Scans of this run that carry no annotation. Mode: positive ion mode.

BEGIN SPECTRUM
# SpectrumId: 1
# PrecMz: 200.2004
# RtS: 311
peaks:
- 97.0646 (14),
- 156.9847 (12),
- 162.0444 (10),
- 182.1952 (12),
- 200.2025 (100)
END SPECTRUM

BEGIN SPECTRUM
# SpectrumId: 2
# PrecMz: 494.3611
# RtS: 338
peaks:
- 84.0832 (7),
- 89.0575 (8),
- 97.0989 (4),
- 98.9842 (6),
- 123.1202 (4),
- 142.0268 (4),
- 155.0085 (13),
- 171.1389 (44),
- 198.0521 (8),
- 227.2003 (32),
- 228.2026 (8),
- 322.3468 (62),
- 323.3516 (8),
- 340.3596 (27),
- 341.3604 (5),
- 453.3339 (4),
- 476.3517 (17),
- 494.3615 (100)
END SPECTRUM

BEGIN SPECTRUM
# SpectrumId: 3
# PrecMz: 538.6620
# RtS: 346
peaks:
- 81.1036 (12),
- 89.0975 (80),
- 95.1268 (15),
- 103.0835 (10),
- 109.1479 (5),
- 133.1426 (86),
- 134.1503 (5),
- 142.0922 (5),
- 144.1409 (8),
- 166.1613 (10),
- 177.1879 (29),
- 221.2307 (11),
- 283.2944 (17),
- 287.2685 (30),
- 521.6281 (100),
- 522.6336 (21),
- 535.5551 (6),
- 538.6639 (29)
END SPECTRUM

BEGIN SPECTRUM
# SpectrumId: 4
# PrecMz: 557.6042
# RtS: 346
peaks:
- 81.1041 (1),
- 87.0817 (1),
- 89.0974 (1),
- 95.1255 (1),
- 133.1414 (1),
- 188.1832 (1),
- 261.2454 (1),
- 275.2254 (1),
- 301.2537 (1),
- 319.2711 (4),
- 367.4326 (1),
- 499.5679 (1),
- 500.5789 (1),
- 513.5550 (1),
- 554.5961 (3),
- 555.0892 (3),
- 555.5941 (2),
- 557.6063 (100)
END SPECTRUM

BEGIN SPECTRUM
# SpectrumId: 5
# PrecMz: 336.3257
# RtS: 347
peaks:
- 109.1244 (2),
- 119.1123 (1),
- 136.1410 (1),
- 150.1235 (12),
- 151.1289 (1),
- 152.1397 (4),
- 182.1569 (1),
- 194.1237 (7),
- 195.1312 (11),
- 196.1339 (1),
- 224.1762 (86),
- 225.1797 (7),
- 226.1800 (1),
- 336.3260 (100)
END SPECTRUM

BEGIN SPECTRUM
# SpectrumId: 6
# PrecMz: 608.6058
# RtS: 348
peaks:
- 89.0783 (3),
- 117.1170 (1),
- 133.1137 (6),
- 171.1748 (13),
- 172.1788 (1),
- 177.1486 (2),
- 199.2115 (12),
- 283.3231 (2),
- 309.3454 (100),
- 310.3488 (20),
- 311.3536 (2),
- 327.2721 (1),
- 331.2444 (1),
- 353.3828 (2),
- 591.5722 (9),
- 592.5708 (4),
- 608.6027 (6)
END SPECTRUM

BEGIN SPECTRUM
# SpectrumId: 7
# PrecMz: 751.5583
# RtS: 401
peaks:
- 171.1381 (4),
- 199.1690 (100),
- 200.1724 (12),
- 227.2003 (97),
- 228.2039 (13),
- 243.1939 (1),
- 255.2330 (4),
- 271.2251 (1)
END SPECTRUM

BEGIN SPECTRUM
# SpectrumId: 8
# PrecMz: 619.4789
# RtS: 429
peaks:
- 123.1171 (1),
- 127.1117 (1),
- 171.1380 (96),
- 172.1417 (11),
- 199.1685 (23),
- 200.1732 (4),
- 227.1616 (1),
- 227.2012 (27),
- 228.2040 (3),
- 255.2321 (100),
- 256.2355 (15),
- 257.2409 (3),
- 619.4767 (2)
END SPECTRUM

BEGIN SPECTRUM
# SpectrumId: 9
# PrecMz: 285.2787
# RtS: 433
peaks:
- 81.0694 (13),
- 83.0851 (20),
- 85.0984 (9),
- 89.0593 (22),
- 97.1048 (25),
- 98.1019 (10),
- 103.0746 (18),
- 109.0959 (13),
- 111.0778 (10),
- 113.1308 (9),
- 117.0891 (10),
- 121.0862 (9),
- 121.1021 (22),
- 123.1187 (11),
- 181.1615 (13),
- 201.0517 (10),
- 216.2021 (10),
- 285.2807 (100)
END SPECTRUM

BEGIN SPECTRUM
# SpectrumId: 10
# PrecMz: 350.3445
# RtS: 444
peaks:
- 86.0924 (8),
- 87.1008 (3),
- 110.1025 (4),
- 112.0736 (11),
- 123.1165 (3),
- 133.0985 (3),
- 154.1213 (3),
- 182.1544 (4),
- 199.1706 (2),
- 246.9211 (4),
- 252.2306 (4),
- 280.2693 (3),
- 293.1951 (6),
- 348.2881 (3),
- 348.3269 (3),
- 350.3419 (100)
END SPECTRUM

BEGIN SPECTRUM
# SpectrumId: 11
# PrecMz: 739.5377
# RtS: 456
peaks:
- 171.1394 (3),
- 172.1417 (1),
- 173.1468 (1),
- 175.1331 (1),
- 228.2082 (1),
- 233.1780 (1),
- 243.1748 (1),
- 309.2773 (3),
- 310.2839 (1),
- 311.2795 (1),
- 339.2646 (1),
- 414.3042 (1),
- 415.2993 (1),
- 457.2720 (1),
- 595.4192 (1),
- 735.5850 (1),
- 736.5816 (1),
- 739.5349 (100)
END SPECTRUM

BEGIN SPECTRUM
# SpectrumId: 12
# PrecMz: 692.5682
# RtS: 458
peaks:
- 121.0986 (2),
- 143.1041 (4),
- 171.1428 (1),
- 201.1651 (2),
- 227.1992 (28),
- 228.2016 (3),
- 256.2333 (1),
- 299.2530 (2),
- 311.2944 (3),
- 312.3004 (3),
- 313.2645 (2),
- 358.2716 (1),
- 414.3009 (10),
- 415.3055 (2),
- 552.5338 (7),
- 690.4507 (1),
- 690.4892 (1),
- 692.5673 (100)
END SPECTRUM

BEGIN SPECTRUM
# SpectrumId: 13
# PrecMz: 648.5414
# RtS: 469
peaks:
- 84.0883 (2),
- 149.1440 (2),
- 162.0969 (3),
- 199.1737 (2),
- 212.1287 (2),
- 227.2000 (31),
- 228.2017 (8),
- 245.1223 (2),
- 262.2484 (2),
- 265.2812 (2),
- 304.1552 (2),
- 368.3116 (2),
- 385.1873 (2),
- 393.3707 (3),
- 561.9780 (2),
- 606.9719 (2),
- 645.4325 (2),
- 648.5427 (100)
END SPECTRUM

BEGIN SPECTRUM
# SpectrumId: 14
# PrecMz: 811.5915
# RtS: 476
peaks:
- 117.0920 (2),
- 171.1363 (1),
- 199.1683 (6),
- 200.1699 (3),
- 201.1805 (1),
- 227.2009 (1),
- 233.1754 (2),
- 255.2286 (1),
- 309.2779 (5),
- 310.2834 (4),
- 311.2899 (2),
- 352.1749 (1),
- 569.5483 (1),
- 639.4523 (1),
- 807.6516 (3),
- 808.6428 (12),
- 809.6499 (34),
- 811.5906 (100)
END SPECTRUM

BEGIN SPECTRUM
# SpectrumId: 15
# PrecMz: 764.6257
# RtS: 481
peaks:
- 117.0920 (1),
- 151.0753 (2),
- 171.1351 (1),
- 175.1339 (1),
- 184.0698 (1),
- 185.1350 (1),
- 199.1697 (7),
- 204.0881 (3),
- 227.1996 (15),
- 228.2073 (2),
- 255.2304 (16),
- 256.2389 (2),
- 283.2632 (4),
- 309.2767 (4),
- 310.2782 (1),
- 311.2980 (2),
- 762.6276 (2),
- 764.6243 (100)
END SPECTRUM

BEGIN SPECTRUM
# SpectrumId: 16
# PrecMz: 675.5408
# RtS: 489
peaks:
- 199.1688 (8),
- 227.2007 (100),
- 228.2035 (13),
- 229.2066 (1),
- 255.2318 (99),
- 256.2353 (16),
- 257.2367 (1),
- 283.2631 (8),
- 284.2660 (1)
END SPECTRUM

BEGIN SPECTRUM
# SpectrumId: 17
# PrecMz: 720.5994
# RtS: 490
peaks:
- 95.0865 (1),
- 117.0901 (2),
- 127.0437 (1),
- 173.1006 (1),
- 184.0755 (1),
- 199.1701 (9),
- 200.1687 (1),
- 227.2010 (22),
- 255.2324 (17),
- 256.2349 (2),
- 283.2606 (3),
- 318.0636 (1),
- 345.1803 (3),
- 363.1932 (1),
- 395.3916 (2),
- 396.3869 (2),
- 578.5253 (2),
- 720.5982 (100)
END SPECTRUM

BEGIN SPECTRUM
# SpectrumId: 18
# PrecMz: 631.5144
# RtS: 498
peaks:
- 199.1707 (2),
- 227.2000 (100),
- 228.2036 (14),
- 229.2061 (1),
- 255.2313 (93),
- 256.2353 (14),
- 257.2373 (2),
- 283.2649 (2)
END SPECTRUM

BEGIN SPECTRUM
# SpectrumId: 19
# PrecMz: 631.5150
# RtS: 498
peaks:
- 85.1004 (1),
- 199.1689 (3),
- 227.2007 (100),
- 228.2043 (14),
- 229.2070 (1),
- 255.2320 (94),
- 256.2361 (17),
- 257.2383 (1),
- 283.2625 (3)
END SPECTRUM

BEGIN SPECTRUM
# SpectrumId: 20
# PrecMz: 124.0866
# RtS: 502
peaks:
- 123.0913 (13),
- 123.1246 (19),
- 123.9476 (11),
- 124.0872 (100)
END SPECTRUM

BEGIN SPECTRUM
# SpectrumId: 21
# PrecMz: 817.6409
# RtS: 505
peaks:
- 95.0847 (1),
- 227.2005 (100),
- 228.2031 (12),
- 229.2091 (1),
- 283.2625 (2),
- 309.2792 (74),
- 310.2829 (17),
- 311.2836 (2),
- 335.3005 (1),
- 813.6060 (40),
- 814.6094 (30),
- 815.6130 (9)
END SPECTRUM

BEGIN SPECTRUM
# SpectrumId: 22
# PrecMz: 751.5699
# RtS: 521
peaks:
- 227.2011 (1),
- 228.2030 (1),
- 309.2793 (2),
- 310.2857 (1),
- 469.3073 (1),
- 551.3893 (1),
- 747.6091 (1),
- 748.6325 (2),
- 749.6392 (1),
- 751.5693 (100)
END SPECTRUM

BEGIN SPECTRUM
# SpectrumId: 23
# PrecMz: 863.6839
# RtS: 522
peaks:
- 227.2006 (100),
- 228.2040 (14),
- 229.2071 (1),
- 255.2322 (78),
- 256.2344 (12),
- 257.2379 (1),
- 283.2634 (75),
- 284.2663 (13),
- 311.2945 (91),
- 312.2978 (18),
- 313.3020 (3)
END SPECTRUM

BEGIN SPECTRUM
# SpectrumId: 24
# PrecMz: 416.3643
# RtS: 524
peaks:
- 85.1020 (1),
- 121.0630 (1),
- 122.0725 (1),
- 123.0791 (3),
- 135.0805 (2),
- 149.0960 (1),
- 150.0669 (8),
- 151.0749 (61),
- 152.0800 (8),
- 162.0694 (1),
- 163.0745 (2),
- 164.0829 (2),
- 177.0908 (5),
- 191.1061 (11),
- 192.1065 (1),
- 205.1225 (4),
- 219.1364 (2),
- 416.3649 (100)
END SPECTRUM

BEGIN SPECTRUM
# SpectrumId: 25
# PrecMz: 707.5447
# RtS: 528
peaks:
- 146.0593 (1),
- 188.1078 (1),
- 227.1993 (4),
- 228.2027 (2),
- 255.2308 (1),
- 283.2633 (3),
- 284.2667 (1),
- 286.1427 (1),
- 304.1583 (1),
- 310.2890 (1),
- 322.1633 (2),
- 350.1650 (1),
- 462.2809 (2),
- 574.4209 (1),
- 704.4954 (1),
- 704.6041 (17),
- 705.6047 (10),
- 707.5432 (100)
END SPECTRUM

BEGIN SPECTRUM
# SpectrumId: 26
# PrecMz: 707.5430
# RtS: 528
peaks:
- 190.1222 (1),
- 227.2012 (3),
- 228.2063 (1),
- 255.2361 (1),
- 283.2640 (2),
- 284.2665 (1),
- 286.1416 (1),
- 310.2869 (1),
- 322.1621 (1),
- 350.1616 (1),
- 434.2915 (1),
- 462.2764 (1),
- 704.5491 (3),
- 704.6044 (12),
- 705.6038 (5),
- 707.5436 (100)
END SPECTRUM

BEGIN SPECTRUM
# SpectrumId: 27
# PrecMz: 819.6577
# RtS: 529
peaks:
- 95.0858 (2),
- 227.1999 (40),
- 228.2020 (5),
- 255.2315 (96),
- 256.2346 (17),
- 257.2386 (1),
- 282.2762 (1),
- 283.2625 (100),
- 284.2668 (17),
- 285.2711 (2),
- 311.2935 (39),
- 312.2977 (9),
- 638.6088 (1),
- 656.6187 (3)
END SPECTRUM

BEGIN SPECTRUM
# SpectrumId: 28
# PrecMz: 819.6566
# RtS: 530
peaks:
- 227.2008 (59),
- 228.2047 (9),
- 255.2319 (99),
- 256.2352 (15),
- 257.2372 (1),
- 283.2631 (100),
- 284.2670 (18),
- 285.2722 (2),
- 311.2941 (60),
- 312.2989 (11),
- 387.3090 (1),
- 656.6185 (2)
END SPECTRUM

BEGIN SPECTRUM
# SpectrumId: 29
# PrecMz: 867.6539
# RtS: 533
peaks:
- 117.0924 (1),
- 227.1999 (2),
- 255.2313 (8),
- 256.2363 (4),
- 283.2635 (1),
- 309.2748 (6),
- 310.2818 (5),
- 311.2932 (1),
- 445.2096 (1),
- 460.2369 (1),
- 533.2623 (3),
- 534.2574 (1),
- 592.2706 (1),
- 593.2719 (2),
- 863.7007 (8),
- 864.7106 (14),
- 865.7203 (5),
- 867.6526 (100)
END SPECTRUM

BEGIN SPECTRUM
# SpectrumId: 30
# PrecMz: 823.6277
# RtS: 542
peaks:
- 115.0727 (1),
- 117.0877 (1),
- 118.0941 (1),
- 192.0505 (2),
- 255.1554 (1),
- 255.2347 (7),
- 256.2363 (3),
- 283.2648 (2),
- 309.2814 (5),
- 310.2794 (2),
- 311.2929 (2),
- 320.1887 (2),
- 541.3753 (2),
- 820.6083 (1),
- 820.6880 (11),
- 821.6151 (1),
- 821.6910 (2),
- 823.6264 (100)
END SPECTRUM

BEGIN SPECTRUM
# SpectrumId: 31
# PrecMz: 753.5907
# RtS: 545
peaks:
- 161.1346 (1),
- 227.2001 (1),
- 255.2346 (1),
- 256.2417 (1),
- 283.2608 (1),
- 309.2858 (1),
- 311.2915 (1),
- 749.6357 (1),
- 750.6431 (1),
- 751.4891 (1),
- 751.5827 (1),
- 753.5869 (100)
END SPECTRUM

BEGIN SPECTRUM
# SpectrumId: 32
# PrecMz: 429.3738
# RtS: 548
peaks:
- 107.0842 (9),
- 121.0667 (13),
- 136.0907 (8),
- 137.0979 (12),
- 149.0976 (25),
- 163.1113 (10),
- 164.0822 (17),
- 165.0894 (83),
- 177.0851 (9),
- 178.0974 (20),
- 179.1030 (9),
- 197.0843 (10),
- 205.1210 (10),
- 229.1598 (9),
- 411.3773 (9),
- 426.4751 (8),
- 427.2994 (24),
- 429.3783 (100)
END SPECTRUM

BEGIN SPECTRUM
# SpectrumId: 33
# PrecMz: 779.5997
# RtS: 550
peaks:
- 114.1293 (1),
- 124.0846 (1),
- 227.1974 (2),
- 255.2310 (2),
- 256.2412 (1),
- 283.2683 (1),
- 309.2783 (2),
- 310.2726 (2),
- 311.2909 (2),
- 497.3526 (1),
- 561.4412 (1),
- 663.4427 (1),
- 767.1100 (1),
- 775.6529 (1),
- 776.6623 (13),
- 777.4005 (1),
- 777.6602 (7),
- 779.6021 (100)
END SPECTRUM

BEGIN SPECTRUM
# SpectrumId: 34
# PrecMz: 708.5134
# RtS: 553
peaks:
- 251.0452 (12),
- 327.0791 (39),
- 328.0838 (5),
- 383.1401 (20),
- 384.1438 (6),
- 439.2039 (37),
- 440.2049 (10),
- 495.2669 (80),
- 496.2703 (24),
- 497.2755 (5),
- 551.3298 (21),
- 552.3363 (7),
- 607.3938 (19),
- 608.3981 (8),
- 663.4567 (100),
- 664.4601 (50),
- 665.4657 (7),
- 708.5107 (14)
END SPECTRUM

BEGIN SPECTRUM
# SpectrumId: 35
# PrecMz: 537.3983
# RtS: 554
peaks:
- 83.0863 (2),
- 85.1028 (2),
- 95.0863 (5),
- 121.1022 (2),
- 131.0841 (3),
- 145.1050 (2),
- 164.1374 (2),
- 177.0982 (2),
- 209.1397 (2),
- 281.2974 (7),
- 282.2794 (57),
- 283.2913 (8),
- 284.2920 (6),
- 299.3065 (16),
- 330.2231 (2),
- 371.0909 (2),
- 522.5270 (4),
- 537.3968 (100)
END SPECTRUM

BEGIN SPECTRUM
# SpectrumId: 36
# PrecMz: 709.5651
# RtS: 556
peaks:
- 309.8354 (1),
- 327.0801 (1),
- 383.1376 (1),
- 439.2078 (2),
- 454.3282 (1),
- 495.2730 (3),
- 496.2756 (1),
- 497.2799 (1),
- 551.3287 (1),
- 607.4045 (1),
- 608.3970 (1),
- 663.4565 (2),
- 664.4546 (1),
- 665.4685 (1),
- 665.5250 (1),
- 682.6240 (1),
- 707.4529 (1),
- 709.5620 (100)
END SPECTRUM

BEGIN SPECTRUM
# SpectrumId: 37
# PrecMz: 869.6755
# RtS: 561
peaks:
- 235.1628 (1),
- 255.2331 (1),
- 256.2418 (1),
- 279.2262 (1),
- 283.2650 (5),
- 284.2688 (3),
- 309.2802 (1),
- 311.2907 (2),
- 313.3077 (1),
- 339.3404 (1),
- 426.2748 (1),
- 585.4055 (1),
- 613.4251 (2),
- 865.7034 (1),
- 866.7180 (2),
- 867.7131 (1),
- 867.9452 (1),
- 869.6729 (100)
END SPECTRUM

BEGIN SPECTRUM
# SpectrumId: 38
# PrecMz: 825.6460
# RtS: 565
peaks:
- 262.2565 (1),
- 283.2622 (3),
- 284.2706 (2),
- 285.2692 (1),
- 569.4150 (1),
- 821.6997 (2),
- 822.6688 (1),
- 822.7063 (1),
- 825.6475 (100)
END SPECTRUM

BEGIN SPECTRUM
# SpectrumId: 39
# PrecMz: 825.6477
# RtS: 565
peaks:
- 262.2530 (1),
- 283.2632 (4),
- 284.2711 (1),
- 821.6838 (1),
- 822.6956 (1),
- 825.6462 (100)
END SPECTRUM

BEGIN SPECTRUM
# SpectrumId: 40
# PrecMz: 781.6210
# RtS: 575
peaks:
- 283.2604 (2),
- 284.2652 (2),
- 779.5218 (1),
- 781.6194 (100)
END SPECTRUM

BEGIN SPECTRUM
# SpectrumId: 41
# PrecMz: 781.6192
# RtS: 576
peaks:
- 283.2629 (1),
- 284.2651 (1),
- 778.6736 (1),
- 781.6194 (100)
END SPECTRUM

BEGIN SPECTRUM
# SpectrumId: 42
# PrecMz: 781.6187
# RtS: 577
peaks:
- 283.2651 (2),
- 284.2651 (2),
- 525.3851 (1),
- 777.6594 (1),
- 781.6186 (100)
END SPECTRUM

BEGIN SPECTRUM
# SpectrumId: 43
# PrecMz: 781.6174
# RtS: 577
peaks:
- 283.2619 (1),
- 284.2695 (1),
- 525.3762 (1),
- 777.6599 (1),
- 781.6188 (100)
END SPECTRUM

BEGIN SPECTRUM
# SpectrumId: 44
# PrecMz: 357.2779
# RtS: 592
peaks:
- 79.0519 (16),
- 81.0713 (12),
- 83.0859 (10),
- 92.0594 (10),
- 93.0717 (11),
- 95.0816 (16),
- 107.0871 (13),
- 149.1272 (12),
- 153.0987 (14),
- 187.1398 (10),
- 203.1845 (10),
- 215.1726 (15),
- 229.1620 (13),
- 231.1670 (10),
- 247.1621 (11),
- 339.2683 (17),
- 355.2426 (10),
- 357.2753 (100)
END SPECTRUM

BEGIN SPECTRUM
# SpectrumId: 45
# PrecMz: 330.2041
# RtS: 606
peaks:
- 83.0594 (7),
- 124.0868 (100),
- 125.0901 (8),
- 148.0883 (25),
- 150.0656 (7),
- 165.1092 (60),
- 166.0974 (10),
- 174.1004 (7),
- 189.1068 (8),
- 189.1522 (7),
- 205.8867 (8),
- 207.1243 (97),
- 208.1232 (14),
- 230.1416 (26),
- 231.1213 (7),
- 236.8758 (6),
- 266.9018 (7),
- 290.1645 (9)
END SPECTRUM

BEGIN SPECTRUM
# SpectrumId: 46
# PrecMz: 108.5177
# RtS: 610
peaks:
- 88.0051 (38),
- 92.9525 (30),
- 94.9405 (30),
- 97.0103 (100),
- 106.0136 (40)
END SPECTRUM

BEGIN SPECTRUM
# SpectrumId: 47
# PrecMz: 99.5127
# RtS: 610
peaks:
- 90.9470 (8),
- 92.9472 (5),
- 93.9545 (6),
- 96.0079 (36),
- 97.0095 (100),
- 98.0077 (29)
END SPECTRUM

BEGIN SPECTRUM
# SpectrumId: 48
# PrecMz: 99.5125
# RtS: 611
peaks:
- 74.9351 (5),
- 88.0044 (28),
- 88.0680 (9),
- 89.0015 (12),
- 90.9456 (2),
- 96.0080 (21),
- 97.0096 (100),
- 98.0049 (12)
END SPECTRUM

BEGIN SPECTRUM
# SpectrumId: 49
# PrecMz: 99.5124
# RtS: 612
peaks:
- 77.9999 (2),
- 78.9996 (6),
- 87.0042 (31),
- 88.0040 (18),
- 89.0032 (6),
- 90.9467 (6),
- 92.9464 (7),
- 96.0101 (43),
- 97.0088 (100),
- 97.1170 (6),
- 97.8652 (5),
- 98.0077 (39)
END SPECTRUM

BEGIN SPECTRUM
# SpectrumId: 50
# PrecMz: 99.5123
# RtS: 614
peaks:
- 74.9362 (5),
- 83.9958 (3),
- 87.0037 (96),
- 88.0042 (25),
- 88.0239 (23),
- 96.0089 (96),
- 96.0394 (3),
- 97.0098 (100),
- 98.0087 (20)
END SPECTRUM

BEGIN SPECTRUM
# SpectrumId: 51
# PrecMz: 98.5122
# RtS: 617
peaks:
- 86.0054 (16),
- 87.0049 (100),
- 95.0145 (29),
- 96.0073 (30),
- 97.0091 (13)
END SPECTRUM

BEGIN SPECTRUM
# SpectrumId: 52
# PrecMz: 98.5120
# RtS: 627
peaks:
- 86.0055 (10),
- 87.0032 (61),
- 92.9626 (9),
- 95.0120 (10),
- 96.0095 (100)
END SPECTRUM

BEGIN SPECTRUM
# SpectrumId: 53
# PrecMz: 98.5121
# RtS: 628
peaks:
- 87.0053 (95),
- 88.0087 (9),
- 90.9449 (9),
- 95.0130 (32),
- 95.0291 (10),
- 96.0100 (100),
- 96.1147 (15)
END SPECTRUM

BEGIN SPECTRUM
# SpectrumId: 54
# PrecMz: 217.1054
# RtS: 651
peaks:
- 117.9699 (15),
- 130.9810 (15),
- 133.9293 (20),
- 149.9968 (15),
- 152.9821 (16),
- 157.0183 (10),
- 165.9762 (14),
- 166.9444 (14),
- 170.9516 (9),
- 171.9517 (12),
- 175.9678 (8),
- 181.9184 (10),
- 186.9726 (11),
- 189.9588 (4),
- 217.1051 (100)
END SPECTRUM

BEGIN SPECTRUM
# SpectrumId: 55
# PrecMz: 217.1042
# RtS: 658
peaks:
- 84.0888 (6),
- 131.9709 (13),
- 150.9500 (16),
- 151.9108 (18),
- 151.9399 (8),
- 157.9637 (14),
- 178.9099 (14),
- 180.8863 (21),
- 182.8959 (7),
- 184.9229 (11),
- 192.9509 (8),
- 195.9780 (8),
- 215.0896 (13),
- 217.1029 (100)
END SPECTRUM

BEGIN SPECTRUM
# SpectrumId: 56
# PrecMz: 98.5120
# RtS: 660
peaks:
- 86.0050 (12),
- 87.0032 (23),
- 90.9491 (5),
- 96.0084 (100)
END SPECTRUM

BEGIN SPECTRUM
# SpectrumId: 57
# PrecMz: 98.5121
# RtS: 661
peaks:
- 86.9728 (6),
- 87.0047 (12),
- 87.0622 (8),
- 90.9459 (4),
- 95.0114 (11),
- 95.9869 (8),
- 96.0098 (100),
- 97.0075 (6)
END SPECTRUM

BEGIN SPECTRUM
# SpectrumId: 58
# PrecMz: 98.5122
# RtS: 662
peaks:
- 77.9984 (16),
- 87.0048 (95),
- 90.9495 (13),
- 95.0115 (20),
- 96.0093 (100)
END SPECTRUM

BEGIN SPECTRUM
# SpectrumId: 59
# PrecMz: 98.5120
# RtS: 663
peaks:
- 78.0001 (8),
- 87.0032 (100),
- 88.8814 (2),
- 96.0084 (61)
END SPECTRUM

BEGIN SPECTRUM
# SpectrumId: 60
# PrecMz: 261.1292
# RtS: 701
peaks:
- 84.0823 (12),
- 236.8840 (11),
- 239.8835 (6),
- 249.9078 (17),
- 259.2450 (9),
- 261.1332 (100)
END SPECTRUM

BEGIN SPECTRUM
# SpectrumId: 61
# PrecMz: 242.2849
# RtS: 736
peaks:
- 85.1018 (9),
- 242.2841 (100)
END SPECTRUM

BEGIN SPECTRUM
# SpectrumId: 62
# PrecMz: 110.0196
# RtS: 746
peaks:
- 77.9987 (13),
- 86.0059 (18),
- 87.0063 (16),
- 96.0098 (100),
- 104.0163 (15),
- 106.0147 (5)
END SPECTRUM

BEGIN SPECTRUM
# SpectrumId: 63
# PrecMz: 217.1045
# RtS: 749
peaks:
- 116.9705 (5),
- 169.0754 (9),
- 211.8827 (11),
- 217.1069 (100)
END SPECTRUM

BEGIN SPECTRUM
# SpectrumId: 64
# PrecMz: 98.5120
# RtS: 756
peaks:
- 79.0022 (12),
- 86.0060 (23),
- 87.0052 (56),
- 88.9500 (10),
- 90.9467 (11),
- 95.0112 (24),
- 96.0091 (100),
- 97.0067 (9)
END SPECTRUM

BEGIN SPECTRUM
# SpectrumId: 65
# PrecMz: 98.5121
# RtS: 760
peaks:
- 74.9384 (10),
- 77.9976 (8),
- 86.0088 (10),
- 87.0044 (76),
- 87.9996 (4),
- 95.0125 (39),
- 96.0099 (100),
- 97.0082 (38)
END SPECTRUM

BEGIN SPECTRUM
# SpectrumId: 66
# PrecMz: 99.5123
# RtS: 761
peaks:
- 78.9983 (15),
- 87.0041 (100),
- 88.0071 (45),
- 89.0596 (14),
- 90.9461 (39),
- 94.8895 (9),
- 96.0092 (35),
- 97.0081 (60),
- 97.1320 (11),
- 98.0061 (8)
END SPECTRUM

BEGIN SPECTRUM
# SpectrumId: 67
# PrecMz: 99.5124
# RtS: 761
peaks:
- 81.9357 (13),
- 87.1083 (16),
- 88.0073 (5),
- 96.0078 (100),
- 97.0100 (88),
- 98.0095 (21)
END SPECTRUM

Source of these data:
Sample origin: Homo sapiens
MS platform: maXis
Method: maXis QTOF LC-MS
Study: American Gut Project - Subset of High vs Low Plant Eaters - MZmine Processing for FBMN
